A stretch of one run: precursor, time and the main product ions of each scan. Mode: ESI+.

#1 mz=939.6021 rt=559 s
939.6011	100
937.5905	1
775.5526	1
774.5505	3
682.5908	1
681.5861	2
661.4029	1
627.2030	1
528.3049	1
415.1642	1

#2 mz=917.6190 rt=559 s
731.4162	21
619.2896	18
581.2361	32
563.2261	23
528.3005	33
527.2983	92
472.2373	27
471.2344	85
416.1716	21
415.1693	100

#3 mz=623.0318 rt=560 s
623.0319	100
558.0151	29
540.0037	87
477.9856	35
475.9890	17
455.9817	17
415.9665	11
413.9704	14
393.9638	19
331.9435	10

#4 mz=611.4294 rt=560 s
611.4284	100
609.4172	19
608.6784	12
356.1832	17
355.1795	83
337.1699	11
297.1924	41
195.1559	11
177.1422	12
84.9959	23

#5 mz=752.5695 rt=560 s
572.5027	39
555.4941	31
554.4924	66
394.3245	25
376.3128	29
280.2500	100
275.2251	34
274.2392	45
257.2117	80
179.1582	25

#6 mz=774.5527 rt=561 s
774.5525	100
772.6220	1
613.5014	1
612.4946	2
494.3043	1
346.2630	2
185.0538	1
184.0527	12

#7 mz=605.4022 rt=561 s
605.4021	100
603.4426	6
602.4386	12
546.3799	8
545.3800	19
493.2735	9
433.2503	12
225.0592	38
207.0465	11
179.0497	7

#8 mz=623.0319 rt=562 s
623.0317	100
558.0152	28
540.0042	85
477.9843	28
475.9900	18
455.9813	16
415.9649	11
413.9698	12
393.9633	17
331.9441	9

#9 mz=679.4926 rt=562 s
679.4916	100
677.4755	40
640.4641	4
542.4894	11
452.2801	6
451.2776	26
450.2603	3
449.2590	10
163.9867	3
120.9375	3

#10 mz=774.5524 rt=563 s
774.5530	100
772.6243	2
612.4948	2
346.2645	2
185.0560	3
184.0529	40

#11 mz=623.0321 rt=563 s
623.0311	100
558.0134	28
540.0036	92
477.9862	30
475.9900	15
455.9827	17
415.9658	10
413.9689	12
393.9655	17
331.9436	10

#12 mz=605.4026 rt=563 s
605.4025	100
603.4399	19
602.4385	42
546.3824	9
545.3802	20
493.2729	10
490.3105	8
433.2472	10
225.0587	40
179.0488	7

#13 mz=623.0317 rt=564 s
623.0316	100
558.0142	29
540.0031	94
477.9855	39
475.9893	21
455.9826	19
415.9632	12
413.9688	14
393.9633	22
331.9428	12

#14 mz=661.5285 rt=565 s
558.4829	16
540.4727	10
521.5073	38
520.5060	100
503.4991	30
502.4949	81
280.2514	23
265.2567	16
264.2540	76
137.0338	14

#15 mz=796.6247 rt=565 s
796.6223	8
185.0559	6
184.0524	100
104.0769	3

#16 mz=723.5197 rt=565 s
723.5182	100
721.5095	32
720.4902	4
497.3949	4
469.3096	7
469.2729	4
468.2797	7
467.2731	18
465.2586	6
184.0522	12

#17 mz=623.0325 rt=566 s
623.0314	100
558.0157	30
541.0090	10
540.0034	83
477.9854	32
475.9909	18
455.9834	13
415.9660	10
413.9728	9
393.9636	17

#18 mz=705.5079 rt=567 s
705.5086	100
703.4948	28
702.4902	5
603.4351	2
452.2797	9
451.2782	24
449.2628	5
403.2369	2
184.0510	6
137.0328	3

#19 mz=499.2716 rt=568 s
499.2726	100
497.3953	90
226.9355	7
199.0422	6
184.8678	7
183.0962	5
182.0322	6
181.0271	45
153.0287	11
109.0360	14

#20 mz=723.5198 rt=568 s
723.5201	100
721.5079	23
720.4946	5
571.4692	3
469.3142	3
468.2738	3
467.2715	12
466.2644	5
465.2578	13
184.0536	8

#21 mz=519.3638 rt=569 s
519.3627	100
517.3846	43
501.4860	1
500.4809	3
463.3001	1
408.2391	4
407.2325	23
295.1040	1
280.2477	2
237.1305	3

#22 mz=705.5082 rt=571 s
705.5082	100
703.4946	21
702.4824	6
452.2804	6
451.2775	25
450.2657	2
449.2615	4
260.2249	1
184.0516	3
137.0326	2

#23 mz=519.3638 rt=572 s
519.3616	55
517.3828	100
516.4402	4
501.4862	6
500.4776	10
408.2332	5
407.2398	12
280.2480	6
237.1303	15
119.0591	6

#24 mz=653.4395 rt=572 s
653.4393	100
651.4564	12
594.4180	13
593.4144	25
532.5089	13
514.4949	17
398.1928	19
397.1927	87
338.1708	14
337.1676	68

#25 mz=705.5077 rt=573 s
705.5073	73
703.4956	100
702.5054	16
451.2828	15
450.2641	12
449.2618	32
377.2018	20
265.2581	32
264.2527	26
237.2231	15

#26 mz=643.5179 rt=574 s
520.5054	26
519.4933	32
518.4904	96
502.4937	20
501.4839	38
500.4796	100
280.2510	27
264.2557	14
263.2410	17
262.2386	71

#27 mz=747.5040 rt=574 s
747.5049	100
745.5983	3
744.5828	3
498.3082	7
497.3028	17
492.2603	2
491.2569	9
313.2626	3
185.0558	5
184.0528	62

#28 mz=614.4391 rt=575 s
614.4401	100
612.5257	13
612.4295	26
611.4285	45
503.3112	9
502.3105	30
390.1818	12
361.2249	9
359.2116	10
357.1925	12

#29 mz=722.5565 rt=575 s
722.5565	100
720.5557	2
719.4845	3
571.4698	2
467.2720	3
466.2625	2
465.2591	6
313.2624	5
184.0526	6
104.0767	1

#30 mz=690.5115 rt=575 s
690.5117	100
688.4832	3
687.4879	6
627.5145	13
626.5110	28
451.2761	2
439.3000	9
438.2956	38
375.2978	4
374.2951	16

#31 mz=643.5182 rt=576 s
520.5042	26
519.4942	34
518.4907	100
502.4918	17
501.4831	35
500.4793	93
280.2504	26
264.2527	13
263.2416	12
262.2380	60

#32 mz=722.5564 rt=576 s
722.5562	100
720.5407	17
720.4979	13
719.4861	16
571.4654	19
569.4564	9
466.2598	26
465.2574	85
463.2360	10
184.0524	38

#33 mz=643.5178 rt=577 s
520.5035	26
519.4929	39
518.4901	96
502.4946	26
501.4825	35
500.4790	100
280.2509	30
264.2550	15
263.2412	13
262.2394	74

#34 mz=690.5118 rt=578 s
690.5128	100
688.4894	23
687.4875	36
627.5146	13
626.5126	25
452.2784	13
451.2768	67
438.2949	34
385.2264	13
374.2955	16

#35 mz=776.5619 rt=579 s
774.6268	4
774.5527	6
773.6247	6
392.2843	11
386.2698	17
385.2665	52
307.2891	6
294.3036	5
185.0554	8
184.0529	100

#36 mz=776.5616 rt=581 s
774.5350	10
773.5194	21
719.5182	6
392.2849	12
386.2702	13
385.2644	47
355.0619	11
299.0512	7
185.0559	8
184.0523	100

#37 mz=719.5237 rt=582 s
719.5239	100
717.5081	22
716.5316	3
571.4657	2
569.4570	2
465.2578	5
452.2800	8
451.2771	24
449.2630	4
184.0520	14

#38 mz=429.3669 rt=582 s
429.3691	19
219.1193	11
205.1037	16
191.0864	24
177.0686	29
166.0729	10
165.0684	100
163.0891	9
149.0723	13
135.0916	7

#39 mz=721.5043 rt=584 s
721.5027	100
719.5197	28
718.5112	17
571.4678	7
466.2598	6
465.2570	21
463.2384	3
451.2744	8
450.2653	4
184.0529	10

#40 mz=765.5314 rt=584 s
765.5315	100
763.5308	17
762.5708	9
707.4999	9
706.5161	6
705.5064	17
449.2656	5
433.2676	5
353.1981	17
184.0526	25

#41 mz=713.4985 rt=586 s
713.5002	100
711.5404	62
710.5364	20
653.4758	7
647.5407	5
646.5331	5
429.2175	9
369.1946	14
349.1875	5
184.0521	16

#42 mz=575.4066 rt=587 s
575.4113	58
573.4116	100
572.4380	12
556.4053	9
555.4006	16
325.2003	9
324.1930	16
323.1871	75
317.1596	9
277.1665	30

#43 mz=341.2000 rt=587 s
341.1990	100
339.3378	5
339.1812	16
302.2351	5
283.1974	7
209.0589	7
148.0917	6
95.0589	8
83.0540	7

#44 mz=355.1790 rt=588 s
355.1779	100
353.1593	8
295.1419	8
239.0679	5

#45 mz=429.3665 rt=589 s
429.3671	18
427.2956	10
205.1048	13
191.0849	13
177.0698	14
175.0898	11
166.0725	10
165.0683	100
163.0898	16
149.0709	14

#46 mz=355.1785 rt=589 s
355.1786	100
353.1620	12
285.9985	6
244.0073	8
223.0763	10
172.0667	6
123.0147	7

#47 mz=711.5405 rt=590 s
711.5390	100
709.5308	9
708.5275	25
551.3278	3
452.2820	5
451.2740	3
423.3112	2
369.1962	2
278.2678	3
184.0522	5

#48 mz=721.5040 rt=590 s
721.5034	78
719.4872	18
573.4793	7
572.4724	40
571.4682	100
570.4585	7
569.4540	18
466.2594	15
465.2563	43
315.2178	9

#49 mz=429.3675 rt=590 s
429.3675	15
219.1214	8
205.1032	15
191.0862	16
177.0700	15
175.0898	6
166.0736	10
165.0686	100
163.0890	19
149.0712	9

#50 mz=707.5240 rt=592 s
707.5237	100
705.5088	29
571.4652	1
453.2820	1
452.2799	7
451.2773	25
450.2646	1
449.2633	6
377.2016	1

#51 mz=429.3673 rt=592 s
429.3658	13
219.1195	6
205.1025	12
191.0862	13
177.0702	12
175.0901	7
166.0720	8
165.0681	100
163.0890	14
149.0719	12

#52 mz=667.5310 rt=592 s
412.2868	15
411.2832	44
325.2056	12
271.1557	13
203.0873	16
189.0712	24
177.0688	24
175.1265	10
175.0539	18
137.0340	100

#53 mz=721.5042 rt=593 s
721.5029	81
719.4876	35
572.4720	38
571.4685	100
570.4535	18
569.4526	35
466.2579	18
465.2572	46
463.2403	14
184.0514	12

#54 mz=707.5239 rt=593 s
707.5235	100
705.5074	24
633.4501	2
571.4703	1
453.2838	1
452.2807	8
451.2773	25
450.2650	1
449.2615	5
377.2014	1

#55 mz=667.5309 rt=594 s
412.2852	12
411.2838	39
325.2064	13
271.1552	12
203.0876	17
189.0707	23
177.0696	25
175.0539	15
138.0376	9
137.0340	100

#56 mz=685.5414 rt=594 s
412.2897	10
411.2825	39
325.2042	12
271.1551	14
203.0884	15
189.0707	21
177.0696	26
175.0533	20
138.0368	13
137.0341	100

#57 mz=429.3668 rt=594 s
429.3655	11
427.3013	8
205.1027	12
191.0870	16
177.0685	17
166.0726	10
165.0685	100
163.0885	13
149.0724	11
137.0699	7

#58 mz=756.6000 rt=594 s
754.6204	19
754.5537	22
753.5544	81
689.5532	26
576.5332	17
559.5302	20
558.5223	23
449.2627	31
276.2549	100
184.0527	51

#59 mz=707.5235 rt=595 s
707.5229	100
705.5075	63
634.4513	2
633.4498	5
605.4535	3
452.2808	8
451.2763	28
450.2640	5
449.2608	14
377.2018	5

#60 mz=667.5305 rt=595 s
558.4781	13
412.2883	18
411.2838	40
203.0881	19
189.0717	28
177.0693	19
175.0522	18
147.9888	18
137.0339	100
109.0715	17

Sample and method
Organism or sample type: Lobophytum sp.
Instrument: maXis
Material: soft coral extract
Dataset: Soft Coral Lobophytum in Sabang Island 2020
